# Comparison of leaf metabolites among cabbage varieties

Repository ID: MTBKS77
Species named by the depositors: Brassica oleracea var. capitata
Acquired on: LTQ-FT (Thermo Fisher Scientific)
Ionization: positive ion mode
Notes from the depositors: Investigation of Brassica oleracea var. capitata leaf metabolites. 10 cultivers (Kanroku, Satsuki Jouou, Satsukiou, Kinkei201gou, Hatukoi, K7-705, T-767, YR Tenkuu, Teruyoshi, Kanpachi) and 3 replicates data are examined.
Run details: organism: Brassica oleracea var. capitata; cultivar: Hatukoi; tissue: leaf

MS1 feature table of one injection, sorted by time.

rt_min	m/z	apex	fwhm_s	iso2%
0.16	235.180	1.9e5	6	-
0.22	308.002	2.3e5	9	-
0.43	308.000	1.0e6	10	18
0.43	1101.700	5.4e5	9	-
0.43	609.258	3.5e5	9	4
0.43	810.375	2.4e5	9	-
0.43	810.399	2.0e5	9	-
0.43	540.613	1.7e5	7	-
0.43	307.994	1.5e5	7	-
0.43	309.991	1.2e5	9	36
0.43	235.179	1.0e5	10	-
0.45	609.281	2.7e6	9	7
0.45	810.417	1.1e6	9	-
0.45	308.001	9.7e5	9	18
0.45	235.180	3.8e5	10	-
0.45	311.995	2.6e5	9	8
0.45	378.035	1.3e5	10	-
0.45	818.414	1.2e5	7	-
0.45	267.951	1.1e5	7	-
0.45	265.954	1.0e5	9	-
0.45	625.277	1.0e5	9	-
0.60	810.417	1.9e6	8	-
0.60	311.995	4.1e5	14	5
0.60	376.038	2.6e5	14	-
0.60	540.613	2.6e5	6	-
0.60	611.288	2.3e5	10	-
0.60	311.001	2.3e5	10	32
0.60	308.003	1.7e5	14	-
0.60	265.954	1.7e5	6	-
0.60	818.917	1.5e5	6	-
0.60	609.303	1.4e5	8	-
0.60	267.951	1.4e5	6	-
0.60	609.238	1.2e5	8	-
0.60	1217.558	1.1e5	15	-
0.60	236.184	1.1e5	8	-
0.60	811.377	8.2e4	15	-
0.60	1360.766	8.1e4	8	-
0.60	380.032	7.3e4	8	-
0.65	265.954	6.5e4	10	-
0.74	267.951	7.1e4	9	-
0.82	378.036	9.8e4	12	-
0.82	267.951	6.3e4	12	-
0.87	235.180	3.6e5	14	-
0.87	311.001	1.3e5	12	-
0.97	609.281	3.4e6	10	-
0.97	810.417	1.7e6	7	-
0.97	309.998	1.2e6	10	29
0.97	235.181	5.0e5	7	-
0.97	1101.700	5.0e5	10	22
0.97	376.038	2.5e5	12	81
0.97	540.612	2.1e5	7	-
0.97	309.004	1.9e5	12	-
0.97	818.415	1.6e5	12	-
0.97	308.003	1.5e5	7	-
0.97	267.951	1.2e5	10	-
0.97	307.997	1.2e5	10	85
0.97	265.954	1.1e5	12	-
0.97	625.277	1.1e5	12	-
0.97	1361.265	1.1e5	10	-
0.97	1118.726	8.1e4	14	-
1.20	308.002	4.7e5	9	-
1.23	378.035	1.1e5	9	-
1.25	235.179	7.1e4	12	-
1.28	810.417	1.6e6	13	-
1.28	810.375	2.2e5	13	-
1.28	309.004	1.9e5	14	103
1.28	818.415	1.8e5	13	-
1.28	265.954	1.5e5	13	-
1.28	267.951	1.2e5	7	-
1.28	1217.559	1.2e5	14	29
1.28	236.184	9.4e4	14	-
1.30	609.281	3.5e6	13	6
1.30	308.001	1.5e6	13	75
1.30	1101.701	5.4e5	13	22
1.30	311.995	3.9e5	13	6
1.30	540.613	2.4e5	7	-
1.30	376.038	2.3e5	10	7
1.30	625.277	1.2e5	13	-
1.30	1118.725	8.1e4	13	28
1.32	810.400	2.6e5	14	-
1.75	609.281	3.0e6	6	-
1.75	308.000	1.2e6	5	85
1.75	811.420	4.8e5	6	-
1.75	311.995	3.2e5	5	-
1.75	810.374	2.4e5	6	-
1.75	810.399	2.1e5	6	-
1.75	376.038	2.0e5	6	-
1.75	307.998	1.9e5	6	79
1.75	540.612	1.8e5	6	-
1.75	811.921	1.5e5	6	-
1.75	625.276	1.3e5	6	-
1.75	267.951	1.1e5	6	-
1.75	1103.706	1.1e5	6	-
1.75	818.915	1.1e5	6	-
1.75	236.184	9.8e4	6	-
1.75	810.437	9.0e4	6	-
1.75	1118.724	8.4e4	6	-
1.75	610.260	8.2e4	6	-
1.75	380.032	6.5e4	6	-
1.87	810.416	1.1e6	12	-
1.87	610.284	7.4e5	12	-
1.87	235.180	4.5e5	17	-
1.87	609.258	3.1e5	12	6
1.87	311.995	2.8e5	9	-
1.87	810.373	2.4e5	10	-
1.87	307.998	1.7e5	9	-
1.87	309.004	1.4e5	9	-
1.87	307.994	1.3e5	10	109
1.87	265.954	1.2e5	15	-
1.87	818.414	1.1e5	12	-
1.87	540.613	1.0e5	12	-
1.87	609.302	9.6e4	12	13
1.90	308.001	9.9e5	12	87
1.90	1101.699	4.3e5	12	-
1.90	810.399	1.8e5	12	8
2.37	378.037	8.2e4	14	-
2.42	609.281	2.1e6	12	-
2.42	810.417	9.3e5	12	-
2.42	308.000	8.0e5	6	90
2.42	235.180	3.6e5	6	-
2.42	609.258	2.7e5	11	6
2.42	311.995	2.2e5	11	9
2.42	810.375	2.0e5	9	-
2.42	810.399	1.8e5	9	-
2.42	307.997	1.6e5	6	82
2.42	540.612	1.3e5	9	-
2.42	378.035	1.3e5	11	-
2.42	309.004	1.3e5	8	81
2.42	307.994	1.0e5	6	98
2.42	818.414	9.0e4	14	-
2.42	265.954	8.8e4	9	-
2.42	267.951	7.2e4	11	-
2.47	308.001	7.9e5	12	91
2.47	267.951	7.2e4	7	-
2.47	810.437	6.9e4	14	-
2.47	236.184	6.6e4	7	-
2.78	810.417	1.1e6	8	-
2.78	311.995	2.1e5	12	11
2.78	810.376	1.5e5	8	-
2.78	376.038	1.4e5	19	5
2.78	309.004	1.3e5	5	36
2.78	1217.560	7.8e4	11	-
2.81	609.281	2.9e6	6	6
2.81	308.001	1.2e6	6	80
2.81	235.180	4.7e5	9	-
2.81	1101.702	3.8e5	8	25
2.81	376.039	1.9e5	6	101
2.81	818.416	1.2e5	6	-
2.81	540.613	1.2e5	5	-
2.81	1101.670	1.2e5	11	-
2.81	265.954	1.1e5	8	100
2.81	625.277	9.3e4	6	-
2.81	1118.726	6.4e4	11	-
3.01	376.038	1.3e5	9	-
3.01	810.438	7.6e4	13	-
3.04	308.001	8.5e5	9	14
3.04	235.180	3.3e5	14	-
3.04	311.995	2.2e5	8	-
3.04	810.400	1.5e5	9	-
3.06	307.997	1.6e5	6	76
3.06	540.612	1.1e5	8	-
3.06	307.994	1.1e5	6	87
3.06	235.179	7.8e4	6	-
3.06	610.262	7.3e4	9	9
3.21	235.180	2.0e5	9	-
3.29	810.418	1.3e6	5	-
3.29	308.001	1.0e6	8	97
3.29	311.001	1.5e5	6	35
3.29	309.004	1.3e5	5	-
3.29	818.417	1.2e5	5	-
3.31	609.282	2.9e6	5	6
3.31	235.181	4.8e5	9	-
3.31	1101.703	4.2e5	8	21
3.31	376.038	1.8e5	8	88
3.31	265.954	1.1e5	5	95
3.31	540.614	1.1e5	6	-
3.31	625.278	9.0e4	5	-
3.31	236.184	7.9e4	8	-
3.53	810.418	7.7e5	11	-
3.53	309.998	6.4e5	11	3
3.53	609.272	2.9e5	6	-
3.55	810.401	1.4e5	8	-
3.55	810.376	1.1e5	10	-
3.55	307.997	8.4e4	11	88
3.55	818.416	6.8e4	11	-
3.55	311.001	6.7e4	9	-
3.76	810.417	8.1e5	11	-
3.76	376.038	1.1e5	8	-
3.76	811.922	1.0e5	11	-
3.76	311.001	8.8e4	12	-
3.76	818.415	7.8e4	7	-
3.76	540.612	6.6e4	7	-
3.81	308.002	3.0e5	9	-
3.81	235.180	1.7e5	8	-
4.06	810.416	7.0e5	8	-
4.06	308.001	5.8e5	8	-
4.06	235.180	2.6e5	13	-
4.06	311.995	1.4e5	8	-
4.06	376.038	1.0e5	14	-
4.06	311.001	8.0e4	8	-
4.21	308.000	4.7e5	10	-
4.21	235.180	2.4e5	8	-
4.21	810.900	9.4e4	9	-
4.21	378.035	7.7e4	7	-
4.21	311.001	6.6e4	7	-
4.27	308.001	3.7e5	8	-
4.39	376.038	1.0e5	11	-
4.45	378.035	1.3e5	10	32
4.47	308.001	1.1e6	10	83
4.47	1101.698	4.7e5	10	-
4.47	235.180	4.1e5	10	-
4.47	609.257	2.9e5	10	5
4.47	311.995	2.9e5	10	-
4.47	810.373	2.1e5	10	-
4.47	810.399	2.1e5	10	-
4.47	376.038	1.8e5	13	-
4.47	307.998	1.7e5	10	-
4.47	818.414	1.4e5	10	-
4.47	540.612	1.3e5	6	-
4.47	609.269	1.2e5	8	-
4.47	267.951	1.0e5	10	-
4.47	235.179	8.7e4	5	-
4.47	1118.723	7.0e4	10	-
4.62	609.282	2.8e6	11	6
4.62	810.418	1.3e6	9	-
4.62	308.002	1.1e6	13	97
4.62	235.181	4.8e5	10	-
4.62	810.401	2.5e5	6	-
4.62	378.036	1.5e5	14	-
4.62	610.276	1.2e5	9	-
4.62	540.614	1.1e5	6	-
4.62	1101.671	1.1e5	17	20
4.62	818.417	1.0e5	11	-
4.62	265.954	9.2e4	11	102
4.62	309.994	8.4e4	6	-
4.62	625.278	7.9e4	11	-
4.62	1103.710	7.7e4	14	-
4.62	610.263	6.4e4	8	-
4.67	309.004	9.7e4	16	-
4.82	308.002	8.7e5	6	8
4.82	265.954	7.8e4	8	-
4.82	267.951	7.5e4	8	-
4.84	810.418	9.5e5	6	-
4.84	308.000	7.6e5	8	10
4.84	311.995	2.5e5	6	-
4.84	376.038	1.4e5	8	-
4.84	810.401	1.4e5	6	-
4.84	311.001	1.1e5	6	-
4.84	810.876	1.1e5	6	-
4.84	818.416	8.9e4	6	-
4.84	609.303	7.1e4	6	-
4.84	267.950	6.8e4	8	-
5.11	810.399	1.2e5	8	-
5.11	307.998	1.0e5	11	62
5.11	609.269	8.3e4	11	-
5.11	307.994	7.6e4	8	85
5.14	609.281	1.8e6	6	5
5.14	810.416	9.9e5	6	-
5.14	308.001	8.2e5	6	80
5.14	1101.699	3.0e5	8	21
5.14	311.995	2.0e5	6	9
5.14	810.375	1.4e5	6	-
5.14	309.004	1.0e5	6	-
5.14	818.415	1.0e5	6	-
5.14	540.613	8.9e4	6	-
5.14	265.954	7.6e4	6	-
5.14	267.951	7.4e4	6	-
5.53	376.038	9.3e4	5	-
5.61	609.281	2.7e6	8	6
5.61	810.418	1.2e6	8	-
5.61	308.000	1.1e6	8	81
5.61	235.180	4.4e5	11	-
5.61	1101.699	4.0e5	9	-
5.61	311.995	3.0e5	8	10
5.61	810.373	1.9e5	8	-
5.61	376.038	1.8e5	8	79
5.61	810.400	1.8e5	8	-
5.61	540.613	1.6e5	8	-
5.61	309.004	1.4e5	5	102
5.61	818.415	1.4e5	8	-
5.61	265.953	1.1e5	8	-
5.61	625.277	1.0e5	8	-
5.64	308.002	4.4e5	9	7
5.64	235.181	2.4e5	7	-
5.64	376.041	6.8e4	7	-
5.82	309.003	1.6e5	9	-
5.85	308.000	1.8e6	8	79
5.85	311.995	4.4e5	7	8
5.85	810.374	3.3e5	14	-
5.85	307.997	2.9e5	7	82
5.85	1118.723	1.1e5	14	23
5.87	609.281	4.5e6	10	5
5.87	810.416	2.1e6	10	-
5.87	235.181	6.4e5	9	-
5.87	1101.698	6.3e5	14	23
5.87	540.612	3.0e5	8	-
5.87	376.038	2.9e5	8	9
5.87	309.004	2.5e5	10	103
5.87	818.414	2.0e5	10	-
5.87	265.954	1.8e5	8	-
5.87	267.950	1.7e5	7	-
5.87	625.276	1.5e5	11	-
5.87	1217.556	1.2e5	14	36
5.87	312.998	9.6e4	8	-
5.87	1360.764	9.4e4	8	-
5.87	641.271	8.7e4	11	-
5.91	308.001	1.5e6	9	96
5.91	267.951	1.4e5	16	-
5.93	235.180	5.5e5	16	-
5.96	811.401	1.1e5	16	-
5.96	235.179	1.0e5	16	-
6.10	540.614	1.4e5	9	-
6.10	810.439	1.1e5	7	-
6.10	265.954	1.1e5	14	-
6.10	810.339	7.7e4	7	-
6.15	235.181	6.4e5	7	-
6.15	378.037	4.1e5	14	-
6.15	380.032	1.2e5	27	-
6.15	1123.653	8.8e4	7	-
6.27	427.094	8.3e4	6	-
6.29	325.117	2.4e5	12	-
6.29	1189.434	8.6e4	7	-
6.32	381.079	2.9e5	12	6
6.37	723.195	1.9e5	21	-
6.37	494.153	1.8e5	28	-
6.40	276.119	4.8e5	8	-
6.40	618.235	3.6e5	6	-
6.40	1044.382	1.2e5	14	-
6.40	276.117	1.1e5	9	-
6.40	276.114	7.0e4	9	-
6.40	1065.311	6.3e4	14	-
6.43	458.186	3.6e5	7	-
6.45	490.176	4.1e5	11	-
6.45	685.239	1.2e5	11	-
6.45	522.202	8.3e4	12	-
6.45	343.123	7.8e4	11	-
6.45	503.208	7.2e4	9	-
6.45	490.161	6.5e4	11	-
6.49	360.146	7.5e4	25	-
6.52	360.150	5.2e5	25	-
6.52	264.071	4.2e5	13	-
6.52	702.266	3.0e5	17	5
6.52	489.192	9.7e4	21	-
6.52	264.069	7.8e4	11	-
6.52	360.141	6.9e4	23	-
6.52	264.066	6.7e4	8	-
6.55	504.192	4.2e5	7	-
6.55	606.187	7.3e4	11	-
6.58	677.180	9.0e4	7	-
6.58	623.214	7.6e4	10	-
6.73	242.087	1.1e5	14	-
6.76	263.016	9.8e4	16	-
6.78	381.080	6.6e4	6	-
6.81	378.035	2.8e5	41	-
6.87	424.040	8.0e5	8	-
6.87	344.083	4.3e5	8	-
6.87	424.035	1.0e5	10	-
6.90	541.119	8.3e5	7	-
6.90	664.116	7.4e4	8	-
6.95	308.088	1.5e5	10	-
7.06	235.180	1.7e5	183	-
7.45	380.032	9.8e4	313	-
8.15	210.061	8.1e4	31	-
9.66	235.180	1.4e5	58	-
10.03	308.091	1.3e6	8	-
10.03	308.088	3.5e5	8	-
10.03	308.085	2.7e5	8	-
10.06	377.068	1.5e5	6	-
10.20	210.061	1.8e5	15	-
10.25	210.061	1.7e5	8	-
10.25	402.087	9.7e4	11	-
10.25	409.019	9.3e4	13	-
10.51	235.180	1.3e5	11	-
10.84	259.092	7.2e4	14	-
11.28	307.083	9.7e4	17	-
11.49	235.180	1.4e5	78	-
12.11	173.128	3.3e5	8	-
12.11	173.126	7.7e4	5	-
12.13	384.222	7.2e4	11	-
12.16	173.128	2.9e5	11	-
12.19	263.142	2.0e5	11	-
12.24	182.081	8.8e4	6	-
12.24	223.108	6.6e4	9	-
12.27	235.180	1.7e5	28	-
12.27	297.039	7.2e4	15	-
12.55	384.222	5.1e5	10	-
12.55	384.218	9.0e4	10	-
12.58	173.128	2.5e5	10	-
12.73	270.154	1.3e5	23	-
12.80	270.154	4.0e5	8	-
12.80	505.249	3.1e5	8	-
12.80	253.128	2.2e5	10	-
12.80	270.150	7.6e4	8	-
12.80	253.126	6.6e4	10	-
13.01	781.261	7.7e4	9	-
13.01	798.287	7.2e4	9	-
13.52	325.138	1.1e5	8	-
13.52	380.032	8.7e4	81	13
13.55	235.180	1.8e5	84	-
13.76	325.139	5.4e5	10	-
